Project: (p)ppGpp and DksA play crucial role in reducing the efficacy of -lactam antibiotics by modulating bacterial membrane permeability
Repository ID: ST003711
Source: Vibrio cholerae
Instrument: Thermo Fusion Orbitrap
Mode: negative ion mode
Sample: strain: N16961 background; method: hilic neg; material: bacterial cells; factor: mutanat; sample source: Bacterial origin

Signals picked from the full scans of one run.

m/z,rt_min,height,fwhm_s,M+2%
748.337,2.12,1.6e4,52,-
410.652,2.12,1.4e4,14,-
505.967,2.12,1.2e4,30,-
986.992,2.12,1.2e4,36,-
596.496,2.12,1.2e4,44,-
569.995,2.12,9.8e3,39,-
799.343,2.12,9.3e3,44,-
841.501,2.12,8.7e3,25,-
517.324,2.15,2.8e4,44,-
768.001,2.15,2.4e4,44,-
892.508,2.15,1.9e4,39,-
818.342,2.15,1.7e4,48,-
458.996,2.15,1.4e4,34,-
747.671,2.15,1.3e4,48,-
161.009,2.15,1.2e4,48,-
817.676,2.15,1.1e4,20,-
730.502,2.15,1.0e4,25,-
339.948,2.15,9.3e3,52,-
411.225,2.18,5.7e4,12,-
945.344,2.18,1.6e4,50,-
982.344,2.18,1.2e4,21,-
747.005,2.18,1.2e4,44,-
680.328,2.18,1.1e4,43,-
151.061,2.18,1.1e4,14,-
339.200,2.21,4.1e4,12,-
719.488,2.21,3.0e4,21,-
695.000,2.21,2.1e4,48,-
945.760,2.21,1.8e4,43,-
931.761,2.21,1.8e4,41,-
365.247,2.21,1.8e4,43,-
623.996,2.21,1.8e4,46,-
944.262,2.21,1.7e4,50,-
878.258,2.21,1.6e4,53,-
483.320,2.21,1.4e4,46,-
745.503,2.21,1.4e4,12,-
699.328,2.21,1.2e4,11,-
407.989,2.24,5.5e4,44,-
515.993,2.24,5.0e4,46,-
411.983,2.24,4.5e4,46,-
382.486,2.24,3.7e4,41,-
410.985,2.24,3.3e4,44,-
640.998,2.24,3.2e4,39,-
91.967,2.24,3.2e4,48,-
786.335,2.24,3.0e4,39,-
781.675,2.24,2.0e4,50,-
482.654,2.24,2.0e4,52,-
554.657,2.24,1.9e4,41,-
836.342,2.24,1.7e4,48,-
409.321,2.24,1.7e4,44,-
927.677,2.24,1.6e4,57,-
731.001,2.24,1.6e4,55,-
728.672,2.24,1.5e4,34,-
439.484,2.24,1.5e4,14,-
214.908,2.24,1.5e4,64,-
622.666,2.24,1.5e4,18,-
352.989,2.24,1.3e4,48,-
413.981,2.24,1.2e4,52,-
603.666,2.24,9.8e3,20,-
355.985,2.27,5.5e4,41,-
945.012,2.27,5.2e4,41,-
981.346,2.27,4.5e4,44,-
327.486,2.27,4.3e4,34,-
835.510,2.27,4.3e4,43,-
246.982,2.27,4.2e4,43,-
766.004,2.27,4.0e4,44,-
250.977,2.27,3.9e4,43,-
461.991,2.27,3.6e4,43,-
489.491,2.27,3.4e4,41,-
730.669,2.27,3.1e4,46,-
891.010,2.27,3.0e4,20,-
785.669,2.27,2.9e4,52,-
872.677,2.27,2.9e4,53,-
841.003,2.27,2.9e4,41,-
874.008,2.27,2.8e4,46,-
872.011,2.27,2.8e4,41,-
587.330,2.27,2.8e4,30,-
466.984,2.27,2.7e4,39,-
463.655,2.27,2.6e4,37,-
803.337,2.27,2.2e4,48,-
871.345,2.27,2.0e4,39,-
764.007,2.27,2.0e4,43,-
438.485,2.27,1.9e4,44,-
447.319,2.27,1.8e4,46,-
836.259,2.27,1.8e4,46,-
749.002,2.27,1.6e4,43,-
691.339,2.27,1.5e4,23,-
821.670,2.27,1.5e4,39,-
769.333,2.27,1.4e4,14,-
933.758,2.27,1.4e4,16,-
514.661,2.27,1.3e4,37,-
980.347,2.27,1.3e4,48,-
543.493,2.27,1.2e4,37,-
544.492,2.27,1.2e4,39,-
889.512,2.27,1.2e4,44,-
500.322,2.29,5.3e4,48,-
677.665,2.29,4.3e4,44,-
978.683,2.29,4.1e4,43,-
834.678,2.29,3.5e4,44,-
765.338,2.29,3.3e4,44,-
834.013,2.29,3.3e4,41,-
